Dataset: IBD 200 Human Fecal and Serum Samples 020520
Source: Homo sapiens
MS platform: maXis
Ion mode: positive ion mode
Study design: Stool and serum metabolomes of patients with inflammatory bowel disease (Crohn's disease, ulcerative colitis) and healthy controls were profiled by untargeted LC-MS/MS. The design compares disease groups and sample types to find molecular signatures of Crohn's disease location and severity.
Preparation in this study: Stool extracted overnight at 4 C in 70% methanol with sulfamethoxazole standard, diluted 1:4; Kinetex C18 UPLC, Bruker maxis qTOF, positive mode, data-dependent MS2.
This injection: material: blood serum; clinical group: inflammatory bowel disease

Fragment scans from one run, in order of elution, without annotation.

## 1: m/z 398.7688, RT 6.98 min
peak_list <- data.frame(mz = c(86.0968, 124.9967, 163.0150, 165.0513, 181.0281, 295.1937, 313.2073, 319.1949, 320.1997, 321.2020, 331.2217, 337.2033, 338.2043, 355.2177),
  y = c(29, 4, 17, 4, 7, 6, 14, 67, 13, 4, 5, 100, 15, 8))

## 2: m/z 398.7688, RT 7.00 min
peak_list <- data.frame(mz = c(86.0964, 125.0003, 163.0135, 181.0287, 239.2370, 295.1960, 313.2090, 319.1941, 320.1989, 331.2105, 337.2037, 338.2072, 355.2174, 356.2156),
  y = c(24, 10, 7, 8, 6, 10, 11, 91, 25, 6, 100, 21, 11, 6))

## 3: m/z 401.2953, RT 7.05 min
peak_list <- data.frame(mz = c(71.0728, 86.0957, 110.9744, 124.9992, 162.9475, 163.0151, 166.0611, 184.0721, 295.1937, 313.2048, 319.1945, 320.1992, 337.2043, 338.2086),
  y = c(20, 79, 22, 45, 19, 47, 15, 28, 16, 14, 96, 25, 100, 30))

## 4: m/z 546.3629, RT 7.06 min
peak_list <- data.frame(mz = c(86.0967, 104.1066, 105.1111, 146.9815, 184.0755, 341.3057, 342.3086, 487.2798, 488.2830, 489.2850),
  y = c(6, 43, 3, 20, 2, 13, 3, 100, 23, 5))

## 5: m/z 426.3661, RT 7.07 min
peak_list <- data.frame(mz = c(85.0283, 86.0340, 95.0855, 144.1068, 163.1509, 227.1273, 265.2564, 324.3264, 352.0623, 367.2822, 369.2040),
  y = c(100, 8, 8, 7, 7, 7, 6, 6, 5, 8, 7))

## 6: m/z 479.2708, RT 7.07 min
peak_list <- data.frame(mz = c(104.1090, 307.2027),
  y = c(100, 94))

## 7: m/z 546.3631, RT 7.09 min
peak_list <- data.frame(mz = c(86.0968, 104.1067, 105.1104, 146.9808, 184.0717, 341.3050, 342.3078, 487.2794, 488.2823, 489.2839, 506.3606),
  y = c(9, 51, 3, 17, 2, 21, 5, 100, 27, 6, 5))

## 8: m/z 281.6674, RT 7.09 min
peak_list <- data.frame(mz = c(86.0966, 104.1067, 112.9913, 118.9209, 124.9990, 131.0006, 136.9300, 162.9460, 180.9584, 184.0729, 192.9563, 198.9659, 210.9663, 228.9791),
  y = c(22, 50, 50, 9, 22, 8, 18, 26, 21, 100, 18, 11, 15, 13))

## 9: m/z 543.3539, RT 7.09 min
peak_list <- data.frame(mz = c(86.0982, 104.1067, 105.1088, 146.9819, 341.3026, 487.2786, 488.2856, 506.3584, 513.8091, 514.3104),
  y = c(4, 61, 2, 2, 6, 100, 15, 4, 6, 5))

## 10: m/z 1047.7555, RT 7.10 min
peak_list <- data.frame(mz = c(104.1060, 105.1129, 184.0733, 370.8655, 506.3552, 524.3723, 525.3746, 526.3837, 546.3475, 627.4653, 628.4621, 780.5588),
  y = c(17, 2, 4, 2, 4, 100, 22, 3, 8, 3, 2, 2))

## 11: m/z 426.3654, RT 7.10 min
peak_list <- data.frame(mz = c(69.0337, 85.0279, 110.1031, 125.0030, 144.1027, 163.0162, 184.0733, 324.3278, 343.1942),
  y = c(5, 100, 5, 7, 11, 9, 5, 6, 6))

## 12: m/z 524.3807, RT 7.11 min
peak_list <- data.frame(mz = c(86.0964, 104.1067, 124.9993, 184.0728, 185.0759, 258.1092, 341.3046, 506.3593),
  y = c(8, 33, 7, 100, 6, 2, 4, 4))

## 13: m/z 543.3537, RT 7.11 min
peak_list <- data.frame(mz = c(86.0957, 104.1071, 146.9820, 341.3010, 487.2777, 488.2820, 506.3568, 513.8028, 543.3458),
  y = c(3, 48, 6, 2, 100, 15, 3, 4, 12))

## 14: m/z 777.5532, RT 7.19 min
peak_list <- data.frame(mz = c(145.1194, 146.9812, 184.0738, 185.0750, 398.7606, 546.3478, 575.4999, 576.5133, 597.4871, 598.4934, 721.4787, 722.4706, 723.4865, 774.5626),
  y = c(7, 11, 100, 9, 7, 7, 16, 11, 14, 13, 93, 28, 12, 7))

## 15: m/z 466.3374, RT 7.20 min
peak_list <- data.frame(mz = c(84.0786, 86.0984, 155.0144, 294.3156, 295.3183, 296.3179, 312.3242, 313.3238, 392.2940, 466.3329),
  y = c(3, 4, 4, 100, 14, 3, 24, 6, 5, 3))

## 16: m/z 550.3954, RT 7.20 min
peak_list <- data.frame(mz = c(104.1075, 105.1106, 124.9984, 149.1026, 184.0718, 197.9821, 319.1932, 359.1753, 478.3367, 532.3698),
  y = c(30, 13, 11, 5, 100, 4, 6, 4, 5, 5))

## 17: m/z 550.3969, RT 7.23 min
peak_list <- data.frame(mz = c(86.0964, 104.1071, 184.0725, 185.0764, 220.9332, 292.8535),
  y = c(5, 20, 100, 7, 7, 4))

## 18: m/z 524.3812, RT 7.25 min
peak_list <- data.frame(mz = c(104.1056, 124.9993, 184.0730, 185.0797, 231.1009, 235.1303, 258.1154, 343.1838, 388.8613, 419.2572),
  y = c(29, 22, 100, 5, 5, 7, 11, 5, 6, 5))

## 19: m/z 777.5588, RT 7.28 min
peak_list <- data.frame(mz = c(86.0957, 146.9861, 184.0735, 386.2787, 502.3318, 524.3312, 575.5118, 597.4910, 598.4826, 721.4792, 722.4791, 774.5736, 774.6627, 777.5489),
  y = c(9, 7, 100, 7, 18, 7, 10, 34, 12, 92, 41, 14, 14, 21))

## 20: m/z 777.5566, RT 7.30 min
peak_list <- data.frame(mz = c(184.0735, 193.1303, 502.3266, 597.4858, 598.4853, 599.4800, 721.4777, 722.4789),
  y = c(83, 7, 10, 35, 8, 6, 100, 33))

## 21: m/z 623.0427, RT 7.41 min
peak_list <- data.frame(mz = c(269.9375, 331.9522, 351.9608, 373.9592, 393.9720, 413.9727, 415.9729, 455.9866, 475.9920, 477.9908, 540.0067, 541.0094, 558.0192, 559.0232),
  y = c(6, 9, 8, 7, 18, 6, 14, 15, 22, 31, 100, 9, 30, 6))

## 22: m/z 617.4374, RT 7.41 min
peak_list <- data.frame(mz = c(171.1012, 189.1111, 221.1577, 239.1671, 257.1753, 258.1805, 343.2473, 427.2739, 455.9855, 475.9968, 477.9834, 513.3398, 540.0083, 558.0139),
  y = c(79, 26, 22, 27, 94, 22, 100, 42, 21, 22, 30, 84, 82, 24))

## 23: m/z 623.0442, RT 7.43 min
peak_list <- data.frame(mz = c(184.0701, 331.9501, 393.9701, 413.9758, 415.9750, 455.9867, 457.9818, 475.9939, 477.9866, 478.9929, 540.0058, 541.0068, 558.0144, 559.0238),
  y = c(6, 7, 16, 7, 9, 21, 7, 21, 47, 6, 100, 11, 40, 5))

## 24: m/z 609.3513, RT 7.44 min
peak_list <- data.frame(mz = c(184.0729, 319.1954, 502.3250, 606.4046, 606.8881, 607.3164, 607.3956),
  y = c(36, 55, 30, 100, 32, 39, 49))

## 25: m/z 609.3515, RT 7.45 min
peak_list <- data.frame(mz = c(575.5041, 606.3947, 606.7073, 607.3189, 607.3938),
  y = c(33, 100, 33, 60, 33))

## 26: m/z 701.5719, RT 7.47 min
peak_list <- data.frame(mz = c(125.0965, 184.0728, 427.2774, 471.9131),
  y = c(6, 100, 5, 4))

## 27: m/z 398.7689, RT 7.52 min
peak_list <- data.frame(mz = c(86.0967, 124.9977, 163.0158, 184.0734, 295.1934, 313.2036, 319.1941, 320.1971, 321.2003, 331.2144, 337.2050, 338.2063, 339.2084, 355.2150),
  y = c(12, 5, 14, 4, 4, 10, 93, 15, 4, 8, 100, 24, 5, 10))

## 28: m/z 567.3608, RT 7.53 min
peak_list <- data.frame(mz = c(337.2077, 338.2039, 478.3263, 502.3373, 529.3520),
  y = c(100, 20, 72, 40, 27))

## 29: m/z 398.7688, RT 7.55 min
peak_list <- data.frame(mz = c(86.0963, 124.9979, 163.0143, 164.0195, 180.9551, 184.0720, 295.1929, 313.2043, 319.1934, 320.1958, 321.1930, 337.2038, 338.2108, 355.2149),
  y = c(29, 6, 15, 4, 3, 5, 11, 5, 96, 12, 4, 100, 22, 10))

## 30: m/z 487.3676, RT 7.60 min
peak_list <- data.frame(mz = c(97.1024, 125.0929, 153.0898, 171.0998, 211.1390, 221.1533, 229.1477, 239.1642, 257.1721, 319.1908, 337.2126, 485.3047, 487.3623),
  y = c(10, 8, 10, 19, 7, 5, 5, 5, 7, 6, 9, 7, 100))

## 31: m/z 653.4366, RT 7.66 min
peak_list <- data.frame(mz = c(123.0802, 133.0835, 184.0722, 221.9471, 262.9201, 337.2051, 478.3338, 503.3179, 543.2701, 651.3973),
  y = c(26, 32, 100, 28, 28, 41, 65, 31, 30, 26))

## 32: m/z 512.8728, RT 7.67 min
peak_list <- data.frame(mz = c(184.0753, 306.2509, 319.1937, 320.1952, 331.2103, 337.2039, 338.2114, 398.7615, 399.2578, 478.3279, 479.3299, 480.3232, 502.3284, 503.3393),
  y = c(5, 5, 51, 9, 6, 65, 17, 23, 8, 100, 19, 11, 11, 4))

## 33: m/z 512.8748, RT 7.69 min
peak_list <- data.frame(mz = c(313.3033, 319.1959, 320.1956, 321.1928, 337.2048, 338.2118, 355.2153, 398.7626, 399.2637, 407.7617, 478.3284, 479.3312),
  y = c(6, 26, 18, 5, 60, 14, 8, 8, 9, 8, 100, 46))

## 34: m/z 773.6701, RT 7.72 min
peak_list <- data.frame(mz = c(86.0960, 124.9982, 146.9810, 184.0721, 185.0765, 478.3274, 502.3238, 503.3318, 520.3281, 575.5014, 597.4824, 649.4364, 721.4784, 758.5608),
  y = c(5, 9, 7, 100, 13, 12, 11, 8, 5, 11, 9, 6, 9, 5))

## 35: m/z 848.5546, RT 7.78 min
peak_list <- data.frame(mz = c(86.0951, 184.0726, 502.3256, 575.4910, 575.5414, 597.4849, 598.4774, 669.4887, 721.4764, 722.4789, 780.5463, 781.5576, 782.5631, 846.5187),
  y = c(8, 25, 8, 5, 5, 21, 7, 6, 16, 6, 100, 45, 6, 7))

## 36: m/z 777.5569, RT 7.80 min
peak_list <- data.frame(mz = c(86.0963, 146.9808, 184.0730, 502.3325, 576.5020, 597.4862, 718.4788, 721.4794, 722.4842, 723.4899, 774.5632, 774.6255, 775.5543, 775.6467),
  y = c(10, 11, 77, 8, 6, 32, 5, 100, 27, 8, 16, 5, 6, 5))

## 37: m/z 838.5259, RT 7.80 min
peak_list <- data.frame(mz = c(146.9814, 184.0743, 185.0730, 478.3243, 575.5065, 576.5125, 597.4824, 652.6133, 721.4816, 722.4809, 780.5496, 781.5565, 782.5532, 836.6639),
  y = c(10, 43, 13, 10, 29, 14, 21, 16, 46, 11, 100, 31, 11, 14))

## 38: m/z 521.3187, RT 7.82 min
peak_list <- data.frame(mz = c(163.0151, 184.0707, 319.1959, 337.2017, 478.3355, 519.2592),
  y = c(30, 43, 71, 77, 100, 35))

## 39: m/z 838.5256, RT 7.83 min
peak_list <- data.frame(mz = c(86.0968, 146.9808, 184.0723, 502.3264, 575.5002, 576.5023, 721.4852, 722.4822, 777.5879, 780.5501, 781.5535, 782.5541, 835.6710, 838.5165),
  y = c(25, 14, 44, 17, 17, 14, 20, 22, 10, 100, 41, 10, 13, 12))

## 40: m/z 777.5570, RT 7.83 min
peak_list <- data.frame(mz = c(146.9806, 184.0728, 185.0745, 478.3225, 502.3325, 575.4985, 597.4822, 598.4835, 721.4812, 722.4791, 723.4818, 774.5638, 774.6436, 775.5642),
  y = c(9, 100, 6, 7, 12, 8, 30, 8, 98, 41, 9, 15, 6, 9))

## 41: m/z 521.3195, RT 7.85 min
peak_list <- data.frame(mz = c(104.1056, 184.0726, 319.1913, 331.2183, 337.2068, 478.3335, 479.3360, 519.2583),
  y = c(25, 39, 47, 26, 100, 58, 39, 34))

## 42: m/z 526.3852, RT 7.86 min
peak_list <- data.frame(mz = c(124.9998, 184.0712, 319.1945, 320.1963, 337.2036, 338.2079, 341.1998, 355.2177, 398.7620, 399.2639, 478.3285, 479.3344, 480.3307, 524.3845),
  y = c(5, 13, 64, 11, 54, 15, 6, 8, 23, 6, 100, 29, 5, 7))

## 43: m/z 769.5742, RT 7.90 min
peak_list <- data.frame(mz = c(184.0718, 185.0752, 361.2733, 625.5226, 626.5222, 627.5295, 721.4702, 727.4725, 758.5756, 759.5659, 766.5373, 766.5765, 767.4869, 767.5679),
  y = c(100, 6, 5, 7, 13, 14, 15, 6, 26, 17, 32, 25, 5, 17))

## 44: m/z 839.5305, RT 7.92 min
peak_list <- data.frame(mz = c(146.9807, 184.0730, 502.3336, 575.5034, 576.5062, 577.5082, 652.6099, 721.4832, 722.4695, 780.5544, 781.5552, 782.5636, 835.6959, 836.6738),
  y = c(16, 32, 7, 30, 9, 6, 7, 34, 8, 100, 40, 17, 7, 13))

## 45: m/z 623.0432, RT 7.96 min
peak_list <- data.frame(mz = c(269.9348, 331.9553, 393.9692, 413.9778, 415.9741, 455.9892, 457.9843, 475.9933, 477.9886, 540.0044, 541.0069, 558.0185),
  y = c(7, 7, 17, 10, 12, 25, 5, 15, 43, 100, 13, 43))

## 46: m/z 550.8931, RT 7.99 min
peak_list <- data.frame(mz = c(319.1929, 320.2069, 337.2047, 338.2084, 341.1934, 355.2103, 398.7618, 399.2626, 399.7556, 407.7628, 478.3277, 479.3237, 502.3321, 503.3338),
  y = c(54, 6, 71, 8, 5, 5, 22, 11, 6, 8, 100, 17, 7, 7))

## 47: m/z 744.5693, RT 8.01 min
peak_list <- data.frame(mz = c(109.1001, 121.1011, 123.1177, 184.0723, 263.2384, 313.2764, 338.2814, 364.2632, 385.2728, 386.2783, 600.5049, 603.5316, 604.5396, 605.5467),
  y = c(11, 7, 8, 58, 9, 7, 9, 8, 37, 16, 16, 100, 47, 9))

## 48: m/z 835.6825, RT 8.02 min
peak_list <- data.frame(mz = c(146.9791, 184.0721, 502.3294, 575.5031, 648.5123, 652.5944, 721.4772, 772.5027, 776.5946, 780.5518, 781.5504, 831.5655, 832.5753, 835.6716),
  y = c(15, 85, 19, 17, 13, 18, 32, 15, 14, 100, 35, 28, 15, 21))

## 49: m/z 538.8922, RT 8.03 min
peak_list <- data.frame(mz = c(295.1902, 319.1933, 320.1970, 337.2030, 338.2105, 356.2167, 398.7589, 399.2724, 399.7560, 478.3290, 479.3339, 480.3348, 502.3293, 536.5012),
  y = c(5, 40, 10, 49, 11, 4, 18, 6, 5, 100, 25, 5, 7, 6))

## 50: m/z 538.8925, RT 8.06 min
peak_list <- data.frame(mz = c(319.1941, 320.1972, 337.2050, 338.2073, 398.7625, 478.3285, 479.3343, 480.3409, 497.2783, 502.3212, 535.3252, 536.3273, 536.5040, 537.3279),
  y = c(57, 9, 60, 13, 14, 100, 28, 5, 6, 9, 14, 43, 5, 10))

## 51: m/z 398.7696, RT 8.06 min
peak_list <- data.frame(mz = c(86.0961, 163.0158, 181.0262, 184.0777, 267.1216, 295.1979, 317.1724, 319.1930, 320.2007, 331.2154, 337.2029, 338.2048, 339.2101, 355.2155),
  y = c(9, 13, 8, 10, 5, 6, 6, 94, 17, 15, 100, 21, 5, 12))

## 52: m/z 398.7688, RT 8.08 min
peak_list <- data.frame(mz = c(86.0976, 124.9975, 163.0153, 181.0279, 184.0727, 264.2668, 295.1932, 313.2013, 319.1937, 320.1958, 331.2153, 337.2044, 338.2095, 355.2155),
  y = c(10, 6, 12, 5, 9, 4, 4, 4, 95, 20, 7, 100, 31, 7))

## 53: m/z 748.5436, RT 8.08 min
peak_list <- data.frame(mz = c(138.0957, 184.0723, 279.2669, 361.2723, 364.2584, 385.2730, 386.2783, 478.3281, 570.5245, 603.5380, 604.5340, 605.5466, 607.5076, 694.5326),
  y = c(9, 55, 13, 32, 15, 100, 31, 14, 12, 23, 53, 18, 10, 10))

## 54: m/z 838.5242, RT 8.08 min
peak_list <- data.frame(mz = c(146.9824, 184.0727, 575.5044, 576.5063, 597.4835, 721.4748, 722.4822, 725.5495, 776.5950, 780.5472, 781.5516, 782.5518, 835.6603, 836.6635),
  y = c(17, 88, 16, 14, 22, 37, 18, 16, 23, 100, 49, 19, 24, 14))

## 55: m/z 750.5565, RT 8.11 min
peak_list <- data.frame(mz = c(184.0728, 279.2653, 361.2757, 364.2597, 385.2736, 386.2792, 387.2841, 392.2909, 607.5209, 611.5317, 666.4777, 725.5543, 726.5610, 748.5270),
  y = c(23, 7, 41, 50, 100, 33, 13, 18, 13, 9, 6, 24, 25, 19))

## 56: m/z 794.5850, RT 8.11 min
peak_list <- data.frame(mz = c(104.1040, 184.0734, 185.0765, 653.5597, 654.5497, 721.4913, 725.5560, 726.5587, 758.5818, 780.5555, 781.5410, 790.6136, 791.6265, 792.5826),
  y = c(5, 100, 7, 8, 5, 5, 31, 12, 7, 14, 12, 17, 12, 16))

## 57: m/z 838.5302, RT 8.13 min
peak_list <- data.frame(mz = c(146.9829, 184.0729, 575.5028, 576.5147, 597.4807, 721.4728, 722.4836, 725.5539, 776.6041, 780.5472, 781.5590, 782.5502, 835.6659, 836.6652),
  y = c(20, 100, 19, 7, 8, 28, 7, 10, 8, 81, 28, 8, 16, 8))

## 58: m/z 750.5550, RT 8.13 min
peak_list <- data.frame(mz = c(184.0731, 361.2733, 362.2726, 364.2605, 385.2729, 386.2777, 392.2905, 607.4993, 608.5076, 611.5419, 694.5150, 725.5585, 726.5649, 748.5222),
  y = c(14, 43, 12, 41, 100, 44, 15, 17, 9, 10, 20, 30, 18, 17))

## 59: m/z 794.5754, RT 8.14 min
peak_list <- data.frame(mz = c(184.0718, 653.5465, 725.5575, 726.5587, 727.5596, 758.5714, 780.5488, 781.5600, 782.5482, 790.5422, 790.6268, 791.6387, 792.4509, 792.5964),
  y = c(100, 4, 33, 14, 9, 10, 11, 5, 4, 5, 17, 10, 4, 21))

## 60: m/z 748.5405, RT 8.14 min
peak_list <- data.frame(mz = c(95.0858, 119.0837, 184.0725, 361.2708, 364.2612, 385.2719, 386.2770, 392.2942, 502.3275, 570.5322, 575.5054, 603.5330, 604.5381, 666.4771),
  y = c(12, 9, 44, 13, 26, 100, 22, 12, 10, 9, 9, 32, 38, 13))
